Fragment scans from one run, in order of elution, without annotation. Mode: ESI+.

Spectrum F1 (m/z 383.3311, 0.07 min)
119.0719:6 147.1758:4 149.1699:5 157.1811:6 159.0767:5 163.1614:10 185.1279:5 211.1552:6 213.2176:10 229.1460:7 231.2191:6 245.2155:6 253.3048:7 257.2244:9 271.2570:6 273.3280:4 283.2293:6 298.9149:5 301.1630:12 309.2993:7 311.2842:5 323.1298:8 324.0486:5 339.0070:6 341.2422:11 355.2821:7 365.2793:100 366.3287:14

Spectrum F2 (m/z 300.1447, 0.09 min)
81.0852:4 89.1003:3 106.1031:3 110.1323:5 137.1302:8 146.1805:7 154.1842:5 158.1106:5 160.0930:5 168.1605:13 179.2281:5 180.1899:7 186.0888:7 197.0080:4 200.2275:8 214.8596:4 217.9434:5 229.1090:11 231.0624:9 240.1971:18 241.1799:13 242.2625:10 243.8008:13 258.1614:33 264.2311:26 265.2672:6 282.1986:100 283.2067:92

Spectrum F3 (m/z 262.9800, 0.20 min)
83.1044:3 105.0178:20 121.1395:5 129.0962:3 132.0733:100 138.0942:3 149.1939:3 155.1853:3 163.0309:2 165.1960:7 177.1662:3 181.0687:4 185.1916:3 189.2074:3 191.0243:4 192.9263:3 201.2090:5 203.1516:3 204.0642:3 205.0606:3 207.0690:5 221.1304:6 227.2210:2 245.1959:41

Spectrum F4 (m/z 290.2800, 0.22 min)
91.0078:4 105.1071:4 128.9696:6 144.8685:6 158.0211:4 169.0763:12 181.0034:11 190.9810:8 202.0426:4 204.1069:6 205.0363:44 208.1222:7 209.0524:8 218.9290:5 223.0442:4 227.1768:19 231.2539:6 232.1089:8 232.9199:4 244.1314:9 245.2683:17 254.1861:8 255.3066:10 260.0992:6 262.1672:10 271.7492:6 273.1002:100 273.8625:16

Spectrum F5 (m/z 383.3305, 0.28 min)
81.0237:7 109.1409:6 123.1360:7 157.1971:14 163.1539:17 177.1773:7 201.1439:9 203.2513:5 219.2211:7 229.2842:8 239.2250:5 243.3055:9 253.1549:6 257.2290:5 267.0937:6 271.2295:14 285.2548:11 292.9158:6 298.1684:9 301.1561:15 304.9416:5 323.0646:23 325.1714:10 339.1200:7 355.3949:11 365.3259:100 366.3739:9 383.3288:72

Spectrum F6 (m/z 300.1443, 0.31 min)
110.1060:3 119.1009:3 123.1421:3 125.0150:6 149.1813:7 149.9677:3 153.1038:4 157.1749:5 186.9885:5 210.1670:9 211.0328:8 212.1437:5 213.0168:3 215.0168:4 219.2603:13 240.2411:10 241.0359:20 242.1725:12 243.2833:4 247.1859:6 254.0998:4 255.2989:13 259.2170:30 264.1512:7 268.0197:4 268.8684:10 282.2448:69 283.3184:100

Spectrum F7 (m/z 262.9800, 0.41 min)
105.0944:31 109.1285:10 128.9326:9 132.1172:100 145.1291:2 146.0103:3 151.1354:7 165.0579:14 169.1635:3 180.8690:13 191.0136:3 199.1339:4 203.0682:3 205.2196:8 217.2026:2 221.0089:13 231.0540:3 232.2205:3 245.1241:49 245.8429:7

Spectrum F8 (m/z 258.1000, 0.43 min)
83.0203:3 128.0907:7 142.1833:4 168.1903:6 171.0434:5 172.8805:18 176.1578:7 184.2045:7 190.9464:4 195.8117:4 198.7946:15 201.1002:3 216.0410:12 230.1637:9 240.0447:100 242.8589:12

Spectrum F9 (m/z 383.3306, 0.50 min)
81.1141:7 95.0753:7 123.1327:5 159.1365:4 163.1862:19 175.2042:5 177.2190:6 197.2287:9 211.2626:5 213.0636:4 245.0311:7 247.2974:14 253.2042:12 267.3004:7 271.2757:7 285.0126:5 299.0145:5 301.1282:17 309.1205:4 323.0133:25 323.9865:8 325.3651:16 327.1320:7 339.3676:4 347.2352:5 355.3232:4 365.2966:100 366.3223:12

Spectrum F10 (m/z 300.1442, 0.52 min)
93.1158:11 99.1051:3 129.0203:6 156.1984:3 167.0285:7 168.1222:6 170.0712:5 180.1216:8 213.1310:10 214.1796:15 215.0497:12 219.2095:7 229.8805:5 240.9319:14 243.7473:5 245.9652:14 254.1911:17 256.1041:25 258.1306:21 264.1122:5 272.2001:4 281.1190:7 283.2709:100

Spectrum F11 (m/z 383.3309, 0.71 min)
157.1001:13 175.1012:8 179.2119:6 213.2331:7 241.2552:13 247.2909:18 257.2537:5 267.2917:6 271.2699:5 285.2914:11 287.0981:7 295.3163:7 298.0625:6 298.9595:5 301.1086:11 303.3566:7 305.1994:5 320.9153:4 323.0943:24 324.1515:6 325.1723:14 327.0009:7 337.3543:8 339.1652:12 341.8014:7 348.3904:4 365.3325:100 366.3339:23

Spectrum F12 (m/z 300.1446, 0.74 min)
158.1031:8 159.0417:4 161.1247:4 172.2057:13 179.0891:16 214.9279:3 218.0361:6 236.9318:7 237.9573:12 241.0317:35 241.9036:8 242.7397:5 254.1800:17 264.1317:31 265.0835:22 268.1520:26 280.3095:8 282.2220:48 283.2665:100

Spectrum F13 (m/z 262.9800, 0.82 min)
83.1090:2 105.0925:28 123.0628:5 132.1298:100 135.0823:2 137.1670:3 139.0968:3 146.1714:4 165.1456:6 173.1670:3 181.0223:7 190.1035:3 205.1607:6 206.1770:2 220.7483:3 231.0270:3 245.2191:32

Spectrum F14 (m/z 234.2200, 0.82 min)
128.9535:24 234.2216:100

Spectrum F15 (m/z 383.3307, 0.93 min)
81.0971:5 135.0653:4 149.1797:4 157.1340:17 158.9219:9 163.1621:9 197.0263:5 211.2237:4 213.2484:4 229.1995:7 235.1890:5 247.2502:14 267.2421:8 271.1815:8 283.1835:10 285.2729:9 295.2486:6 296.9916:4 299.0080:13 300.8583:12 301.9983:6 309.2933:8 323.1829:28 325.0806:10 327.0231:6 340.2450:7 355.1115:6 365.3682:100

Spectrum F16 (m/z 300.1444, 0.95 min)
179.1736:7 200.1517:7 202.2288:6 210.1046:20 218.9898:8 226.1306:12 240.1869:17 241.0737:19 244.2023:6 247.1584:9 256.1078:7 259.0516:4 268.3356:15 274.1830:13 277.2480:24 282.2710:100 283.2089:60

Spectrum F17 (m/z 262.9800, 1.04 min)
104.9222:25 125.1679:3 127.1504:3 129.0378:5 132.1133:100 133.0015:3 149.0941:4 164.9579:2 176.1404:3 180.9791:14 189.0771:2 190.9355:5 199.9352:3 203.0480:5 205.2391:3 217.2186:10 221.0450:4 227.1917:18 245.1060:41 246.0020:3

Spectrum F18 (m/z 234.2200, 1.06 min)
128.9536:25 164.1444:1 234.2217:100

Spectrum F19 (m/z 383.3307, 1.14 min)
95.0328:9 107.0439:6 109.1246:11 143.1125:5 157.0958:10 163.2038:11 185.1304:7 207.2568:7 213.2119:6 219.2327:6 227.0941:7 229.1342:5 239.1210:5 241.1223:7 247.3037:11 271.2947:7 285.2021:12 295.0101:5 301.1575:6 323.0688:11 323.9142:10 324.8658:13 327.0200:5 338.9294:9 341.1679:7 355.3188:7 365.3376:100 366.2561:20

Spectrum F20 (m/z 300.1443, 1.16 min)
100.1270:3 117.0184:4 168.0454:4 180.1891:11 181.0451:7 193.1971:3 196.1160:8 204.9489:6 210.9304:9 213.2203:3 218.0970:3 219.0107:6 228.8762:4 232.2527:4 237.8781:4 239.9408:20 240.9450:16 242.1083:17 242.9637:3 251.1736:3 256.0518:4 257.0272:7 258.1876:21 258.8387:11 269.1284:3 276.8634:8 282.2033:100 283.1479:76

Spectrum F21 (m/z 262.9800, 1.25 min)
102.0614:4 105.0528:44 129.0341:7 132.0800:100 165.1116:8 169.2009:5 173.2251:3 175.1812:5 180.8132:4 191.2188:6 203.1055:6 204.2544:5 217.1264:7 220.0998:5 227.2842:4 233.1017:2 244.1320:3

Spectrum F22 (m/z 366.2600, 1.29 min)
129.0178:4 170.1861:7 212.2357:10 213.1879:9 222.1938:5 250.1215:7 262.1227:5 263.1441:5 275.2011:10 279.2838:39 281.0501:49 284.2927:9 285.0862:16 293.0462:7 303.1581:5 306.0378:19 308.1041:11 309.1600:4 310.3684:11 316.2410:7 322.2676:15 325.9959:6 329.8592:5 331.3947:38 340.1269:14 340.9485:7 348.3723:58 349.3693:100

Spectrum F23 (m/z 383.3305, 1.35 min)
111.1048:6 131.1143:5 157.1901:12 159.1877:6 163.2085:12 165.2161:7 172.8718:5 175.1470:8 185.2161:14 201.1489:7 245.2400:5 247.3038:11 285.1614:10 297.2336:14 298.0443:7 299.1446:13 301.1367:20 307.2960:4 309.1610:6 323.1258:22 327.2050:10 337.1708:5 339.2925:7 342.2483:7 355.2906:5 365.4378:100 366.3944:19 368.9882:7

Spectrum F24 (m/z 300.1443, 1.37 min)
108.1160:3 131.0771:4 143.1337:7 170.1422:7 175.1678:9 197.1013:9 199.1632:7 201.2287:5 212.0771:5 213.0258:12 214.9434:3 221.0494:5 223.8666:3 240.0451:12 240.8539:18 241.9373:3 242.9869:4 244.1014:4 255.3207:17 256.1509:7 257.0222:7 258.7386:3 264.2153:3 272.2523:3 273.0467:3 282.0985:100 283.1971:87 286.2467:9

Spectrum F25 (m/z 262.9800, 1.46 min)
105.0144:19 128.9212:5 132.1570:100 133.0776:3 147.1888:2 155.1936:3 165.0712:7 181.0669:10 203.0941:4 204.0676:3 204.9055:8 207.1442:3 221.9271:9 245.2613:32

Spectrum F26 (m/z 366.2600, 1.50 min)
121.0125:4 184.2138:5 198.2049:4 223.0957:5 226.2163:9 229.2541:4 246.0974:5 247.0873:4 251.0992:5 253.2428:4 268.3018:6 279.1072:27 280.9704:30 282.2715:5 285.0287:14 292.2388:9 306.1748:8 307.1449:20 309.0551:11 310.2778:6 321.2785:5 322.0503:11 323.0148:4 324.8494:5 330.2695:10 348.3076:34 349.4030:100 356.9382:4

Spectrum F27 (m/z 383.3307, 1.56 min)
95.1236:6 107.0294:6 157.0640:12 159.0600:5 168.1671:6 171.1537:4 219.2032:4 227.2702:5 239.2345:13 253.2961:11 255.2503:4 257.2362:9 271.2650:4 285.0385:12 297.8855:11 298.9819:10 301.0851:14 323.0141:35 324.1562:8 324.9987:12 327.2435:8 339.0559:7 339.9909:8 341.1610:9 355.3678:5 365.3778:100 366.3817:9 373.8515:5

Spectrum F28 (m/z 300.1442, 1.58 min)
88.1087:13 130.0110:13 155.1915:10 168.0602:10 169.1508:4 178.8595:7 186.1565:11 200.1107:11 210.2584:5 212.1877:11 215.1270:15 218.1166:11 223.0880:4 225.1487:10 226.0993:3 240.0585:4 242.0470:17 247.2327:13 255.2217:7 256.0242:5 264.1990:15 265.2775:5 272.0075:11 282.2198:50 283.0974:100

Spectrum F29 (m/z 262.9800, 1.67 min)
105.0597:30 122.9334:13 132.1115:100 133.0726:4 135.0727:9 147.1087:2 164.9820:13 181.0502:5 203.1993:7 221.0575:4 226.1913:3 233.2098:2 236.1078:4 245.2822:30

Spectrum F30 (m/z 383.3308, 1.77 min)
81.1117:6 107.1231:6 143.1192:5 157.1442:14 161.1192:15 171.1516:6 191.1886:11 213.1727:8 219.1399:5 236.7870:5 243.1677:8 247.2358:14 253.2038:6 257.2763:8 271.2442:6 292.7576:9 295.1709:6 297.1460:11 298.9906:10 301.0906:11 303.1900:8 323.0045:23 325.0686:6 327.0122:6 337.1432:7 339.1165:8 365.2554:100 366.3802:11

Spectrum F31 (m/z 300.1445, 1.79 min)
111.1473:12 125.9764:12 128.9716:8 138.8795:14 143.1359:8 147.0375:3 169.1901:9 186.1334:26 202.0160:6 210.0073:13 211.0149:12 215.0519:5 223.1832:6 241.2304:18 244.9473:3 247.7586:31 254.2829:15 255.2947:4 258.9787:27 264.2483:8 265.2468:11 282.1715:67 283.2325:100

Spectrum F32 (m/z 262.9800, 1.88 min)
83.0585:2 95.1110:8 105.0911:52 121.1288:5 126.9378:5 128.9933:15 141.1588:5 146.0932:4 151.1316:5 165.1560:25 167.1286:4 177.1813:3 181.0904:9 189.2068:8 191.0329:7 203.1046:18 205.1996:10 206.2589:6 219.1591:12 220.2678:5 221.1448:18 245.2489:100 246.1572:6

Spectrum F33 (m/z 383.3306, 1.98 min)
97.1037:4 107.0863:11 123.1059:7 129.0095:5 157.1409:6 163.2141:12 185.1596:6 186.9555:4 211.1879:10 247.3043:14 253.2280:6 257.1992:5 271.2710:12 284.9598:18 292.9868:5 295.2274:6 297.7955:9 301.0680:7 323.1151:20 323.9809:6 325.1937:10 327.1398:7 337.3286:7 339.1154:7 340.9187:5 355.4393:6 365.2822:100 366.4013:17

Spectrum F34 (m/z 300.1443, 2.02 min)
86.1126:15 114.0095:10 156.9890:3 159.1115:7 167.1498:11 196.1499:3 200.1491:4 202.8933:8 210.1666:3 255.2413:7 255.9063:3 258.1075:10 263.0567:10 264.2291:4 265.2695:8 282.2244:100 283.2119:96

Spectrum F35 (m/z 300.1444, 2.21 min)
164.8919:11 166.0803:5 168.0801:6 180.8822:10 192.0545:3 200.1764:4 203.1472:3 216.1482:3 219.0128:7 221.1684:2 225.2435:5 229.1683:6 237.1782:6 239.2030:14 242.0300:2 243.2520:9 254.0961:15 255.2739:15 256.3029:16 258.8571:73 264.2808:21 272.1878:11 276.9537:7 282.1863:100 283.0826:100

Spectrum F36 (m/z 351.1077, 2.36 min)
133.1180:3 134.0376:6 144.0676:5 162.2020:2 163.2049:10 164.1608:5 171.1031:10 172.1777:2 192.0574:5 208.7607:3 210.2138:51 211.1383:100 212.1060:13 250.8521:2 261.1325:5 277.1297:4 292.1709:2 293.1875:9 303.2776:6 305.3763:24 315.1473:4 318.1067:4 331.3842:22 332.3569:61 333.3426:44 334.2402:13 337.2281:2

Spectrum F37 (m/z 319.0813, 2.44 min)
163.2049:2 184.1151:3 191.0654:6 213.1163:3 231.2756:3 255.2478:2 260.1276:3 272.2379:9 273.2622:11 277.0851:2 283.1721:6 287.1727:3 299.1115:3 300.2028:11 301.2013:37 302.0942:100

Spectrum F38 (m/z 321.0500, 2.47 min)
165.0229:5 179.0665:2 194.9838:100 261.1086:3 277.1201:26 279.0299:5 302.2793:2 303.1753:12

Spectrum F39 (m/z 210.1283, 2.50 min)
146.0189:7 149.0787:6 150.0850:17 151.0914:7 151.1231:3 163.1170:3 164.1229:3 191.0893:27 192.0956:100 193.1018:48

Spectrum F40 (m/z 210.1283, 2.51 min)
191.1119:29 192.1384:100 193.1081:49

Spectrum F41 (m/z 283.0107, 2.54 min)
133.0167:89 140.1375:5 142.1661:2 150.0994:4 166.1134:9 177.1232:100 195.0692:42 196.0416:4 201.1469:3 221.1562:11 237.1770:3 239.1703:15 241.2902:3 247.2308:6 251.2367:2 265.2652:28 266.1206:4

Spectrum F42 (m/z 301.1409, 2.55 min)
204.2308:1 237.0510:1 241.0967:3 242.0068:1 245.0777:1 255.1128:23 274.9808:1 283.1078:6 301.1431:100

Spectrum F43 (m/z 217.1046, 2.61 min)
97.0383:8 125.1625:6 133.0845:21 147.0571:14 155.1478:24 158.1440:56 159.2079:7 173.0730:31 176.0154:5 185.1310:30 189.2377:9 193.9183:10 199.2051:100

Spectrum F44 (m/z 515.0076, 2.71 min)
104.9921:34 186.9954:100 268.9984:46

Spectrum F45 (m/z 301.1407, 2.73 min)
128.9535:40 192.9645:8 214.9865:7 237.0531:9 245.0793:31 255.1130:100 256.1190:8 269.1364:15 272.1478:8 283.1076:13

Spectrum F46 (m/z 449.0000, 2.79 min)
227.0258:2 268.9795:6 284.9219:27 366.1029:3 367.1604:51 389.3610:3 390.9477:100 393.0488:27 404.9770:24 430.3328:2 431.3067:8 432.1930:3

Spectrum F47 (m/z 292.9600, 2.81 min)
128.9245:100 175.1635:3 191.0799:5 197.0264:2 210.9728:30 215.0624:7 233.0560:2 235.0355:3 243.1071:3 257.1341:3 260.9727:8 274.2592:5 275.2647:23

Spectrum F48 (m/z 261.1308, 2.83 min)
63.0241:4 133.1698:3 146.9996:12 148.9966:3 153.0185:4 155.0922:5 162.1234:4 169.1849:3 183.1069:15 185.2303:9 187.1696:6 189.1245:7 201.2015:23 203.1438:5 217.1145:16 219.0830:22 225.1519:6 229.1865:15 243.1947:100

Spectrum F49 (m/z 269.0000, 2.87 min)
104.9921:100 128.9535:16 186.9122:14 186.9951:27 221.1073:8 229.9252:3 251.1272:3

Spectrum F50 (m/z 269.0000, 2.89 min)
123.1187:6 128.9663:7 151.1917:2 181.1688:9 186.9863:100 195.2051:4 198.2055:6 199.2496:9 205.2266:5 206.1048:3 209.2346:7 210.2107:6 211.1593:10 221.0781:5 222.1043:3 223.2775:9 225.1917:6 226.1826:2 227.0872:4 233.1334:18 235.1185:6 237.1670:10 240.1859:4 241.1046:12 241.7240:2 250.2613:5 251.1727:79 252.1612:5

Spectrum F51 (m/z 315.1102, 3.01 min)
85.0717:18 212.2037:6 215.0830:3 242.1998:3 255.1693:100 256.1787:28 257.2117:4 269.1996:9 270.3073:3 273.2856:4 279.2456:4 283.1316:41 287.2407:6 297.2609:35 298.2115:9

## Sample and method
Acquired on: LTQ Velos ETD
Preparation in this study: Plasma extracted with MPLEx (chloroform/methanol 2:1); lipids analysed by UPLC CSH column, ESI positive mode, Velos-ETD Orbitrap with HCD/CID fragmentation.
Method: LC-MS/MS lipidomics, positive mode
Run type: pooled QC
Dataset: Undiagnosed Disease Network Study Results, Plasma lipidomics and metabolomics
